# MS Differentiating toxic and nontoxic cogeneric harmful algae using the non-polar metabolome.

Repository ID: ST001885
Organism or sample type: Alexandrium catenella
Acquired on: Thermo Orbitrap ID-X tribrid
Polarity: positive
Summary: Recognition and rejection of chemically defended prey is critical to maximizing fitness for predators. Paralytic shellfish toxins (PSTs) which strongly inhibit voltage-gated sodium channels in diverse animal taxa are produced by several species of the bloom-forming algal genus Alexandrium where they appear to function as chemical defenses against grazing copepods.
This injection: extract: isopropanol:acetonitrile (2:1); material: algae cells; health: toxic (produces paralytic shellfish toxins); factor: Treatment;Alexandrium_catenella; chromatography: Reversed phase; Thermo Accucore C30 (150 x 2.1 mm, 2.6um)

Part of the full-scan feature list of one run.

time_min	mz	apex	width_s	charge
2.98	846.609	7.2e5	3	1
2.98	836.604	3.7e6	3	1
2.98	788.531	1.4e6	3	1
2.98	896.682	4.1e5	3	1
2.99	720.541	2.4e6	4	1
2.99	958.559	6.4e5	2	-
2.99	885.474	4.5e5	3	1
3.00	1611.984	3.6e6	3	1
3.00	838.527	1.3e6	4	1
3.00	852.599	8.0e5	3	1
3.00	833.461	4.6e5	4	1
3.01	574.468	4.1e6	3	1
3.01	771.589	3.1e6	3	1
3.01	1002.615	2.5e6	4	1
3.01	752.567	2.3e6	3	1
3.01	633.452	2.2e6	3	1
3.01	600.484	1.9e6	3	1
3.01	1163.881	1.8e6	3	1
3.01	839.542	1.5e6	3	-
3.01	882.609	1.3e6	3	1
3.01	706.719	1.2e6	4	1
3.01	829.584	1.2e6	3	1
3.01	829.594	1.2e6	3	1
3.01	732.541	9.4e5	3	1
3.01	1751.052	8.4e5	3	1
3.01	896.625	8.4e5	3	1
3.01	331.227	7.2e5	3	1
3.01	359.258	6.1e5	3	-
3.01	795.505	5.0e5	3	1
3.01	762.552	4.9e5	3	-
3.01	866.559	4.1e5	2	-
3.02	961.511	4.9e5	5	-
3.03	856.524	2.4e6	5	1
3.03	752.589	1.4e6	4	1
3.03	670.525	1.1e6	4	1
3.03	657.513	8.8e5	5	-
3.03	508.556	8.6e5	3	1
3.03	419.316	6.2e5	8	-
3.03	959.554	5.9e5	4	-
3.03	984.586	3.5e5	4	-
3.04	736.573	2.1e6	4	1
3.04	828.599	1.1e6	4	1
3.04	1550.990	6.9e5	3	1
3.04	878.636	5.4e5	4	1
3.05	666.552	1.9e6	3	1
3.05	776.568	5.0e5	3	-
3.05	884.604	3.6e5	6	-
3.06	830.509	2.5e6	4	1
3.06	656.510	2.4e6	6	-
3.06	684.541	2.3e6	4	1
3.06	740.604	1.1e6	6	1
3.06	761.448	9.9e5	3	-
3.06	881.655	7.6e5	6	-
3.06	883.671	7.0e5	4	1
3.06	978.615	7.0e5	4	1
3.06	710.557	5.3e5	5	-
3.06	746.578	5.3e5	4	1
3.06	856.630	4.2e5	3	-
3.06	464.373	4.1e5	10	-
3.06	324.326	4.1e5	4	-
3.06	962.514	3.8e5	5	-
3.06	596.510	3.5e5	3	-
3.07	758.557	2.9e6	4	1
3.07	726.588	1.2e6	6	1
3.07	661.465	6.5e5	3	-
3.07	784.524	6.0e5	3	-
3.07	759.492	5.0e5	3	-
3.07	783.430	3.6e5	3	-
3.08	312.326	8.2e5	3	-
3.09	1066.652	3.2e6	4	1
3.09	614.499	1.6e6	3	1
3.09	338.342	1.3e6	11	1
3.09	880.651	1.1e6	4	-
3.09	788.531	1.0e6	5	-
3.09	789.534	9.1e5	3	-
3.09	868.570	8.3e5	3	-
3.09	675.676	7.3e5	5	1
3.09	824.565	6.6e5	3	1
3.09	822.608	6.5e5	4	1
3.09	462.415	5.4e5	2	-
3.09	1071.607	3.7e5	3	-
3.09	708.562	1.4e6	4	1
3.09	642.473	6.1e5	6	-
3.09	796.572	5.7e5	4	-
3.11	173.449	9.9e5	7	-
3.11	768.540	7.2e5	2	-
3.11	742.562	5.4e5	4	-
3.12	1616.014	2.3e6	3	1
3.12	938.672	1.0e6	9	-
3.12	840.543	9.0e5	3	1
3.12	173.448	8.7e5	10	-
3.12	785.576	7.2e5	3	-
3.12	742.583	6.8e5	5	1
3.12	898.640	6.0e5	3	-
3.12	835.476	5.9e5	4	-
3.12	792.897	5.6e5	5	-
3.12	743.565	4.4e5	4	-
3.13	1611.059	3.3e6	3	1
3.13	760.573	2.5e6	4	1
3.13	1439.022	2.5e6	3	1
3.13	670.468	2.1e6	4	1
3.13	635.467	1.8e6	3	1
3.13	600.483	1.7e6	3	1
3.13	333.242	6.5e5	3	-
3.13	884.625	5.9e5	3	-
3.13	797.520	4.6e5	4	-
3.14	622.525	3.6e6	3	1
3.14	698.499	8.5e5	4	1
3.14	740.546	5.5e5	4	-
3.14	780.354	5.0e5	4	-
3.14	627.481	3.8e5	2	-
3.15	930.645	7.4e5	9	-
3.15	741.549	5.2e5	4	-
3.16	843.502	7.9e5	3	1
3.17	838.546	3.1e6	3	1
3.17	587.409	8.1e5	3	1
3.17	383.400	5.4e5	3	-
3.17	919.590	3.5e5	4	-
3.18	830.614	1.0e6	8	-
3.18	605.420	1.0e6	3	1
3.18	649.458	9.8e5	3	1
3.18	1231.815	8.0e5	3	1
3.18	1028.630	6.9e5	3	1
3.18	331.227	5.2e5	3	-
3.18	643.376	4.6e5	3	-
3.18	616.515	4.5e5	4	1
3.19	888.635	3.0e6	3	1
3.19	812.604	2.6e6	3	1
3.19	906.538	1.1e6	3	1
3.19	870.588	1.0e6	4	1
3.19	787.464	9.6e5	3	1
3.19	478.389	9.1e5	7	1
3.19	939.675	6.4e5	10	1
3.19	844.629	4.9e5	4	1
3.19	810.540	3.9e5	3	-
3.19	778.583	3.7e5	4	-
3.19	809.446	3.6e5	3	-
3.20	795.502	3.1e6	3	1
3.20	664.536	1.8e6	3	1
3.20	816.599	1.3e6	3	-
3.20	436.342	8.5e5	5	1
3.20	670.504	7.7e5	4	-
3.20	818.578	7.2e5	3	1
3.20	914.650	3.9e5	4	-
3.20	413.266	3.9e5	4	-
3.20	814.583	1.7e6	3	1
3.20	1228.866	7.3e5	4	1
3.20	743.471	6.2e5	2	-
3.20	565.404	4.5e5	4	-
3.21	831.617	5.2e5	11	-
3.21	976.664	4.9e5	4	-
3.22	738.515	1.7e6	4	1
3.22	1116.668	8.2e5	4	1
3.22	962.573	5.1e5	3	-
3.22	760.549	3.9e5	3	-
3.23	1016.636	1.9e6	3	1
3.23	842.615	5.2e5	4	-
3.23	856.558	5.1e5	3	-
3.23	910.559	3.9e5	2	-
3.24	770.557	1.2e6	6	-
3.24	879.979	7.2e5	3	-
3.24	865.321	6.6e5	3	-
3.24	880.993	4.2e5	2	-
3.24	895.087	3.9e5	3	-
3.25	1766.182	1.6e6	3	1
3.25	762.588	1.2e6	3	-
3.25	173.448	1.1e6	8	-
3.26	788.604	2.7e6	3	1
3.26	728.567	1.8e6	4	1
3.27	1667.154	8.6e5	3	-
3.29	674.520	2.2e6	4	1
3.29	936.693	1.1e6	3	-
3.30	368.389	3.7e6	5	-
3.30	1425.006	2.9e6	3	1
3.30	369.392	1.9e6	3	-
3.30	840.562	1.7e6	5	1
3.30	766.504	1.4e6	4	-
3.30	778.714	1.4e6	4	-
3.30	1180.838	1.1e6	4	-
3.30	617.518	9.9e5	4	-
3.30	779.729	9.0e5	4	-
3.30	388.357	7.5e5	3	-
3.30	767.492	6.3e5	4	-
3.30	1851.151	5.9e5	7	-
3.30	193.268	5.6e5	4	-
3.31	173.449	2.1e6	6	-
3.31	1930.922	1.3e6	3	2
3.31	1930.420	1.3e6	2	-
3.31	741.550	5.6e5	4	-
3.32	1181.340	7.3e5	4	-
3.32	808.524	3.4e6	4	1
3.32	844.630	2.7e6	4	1
3.32	616.515	2.1e6	5	-
3.32	858.540	1.7e6	3	-
3.32	698.499	1.1e6	6	-
3.32	716.567	9.5e5	3	-
3.33	740.546	1.2e6	4	-
3.33	862.541	9.1e5	3	-
3.33	651.494	5.5e5	2	-
3.34	740.531	7.9e5	3	-
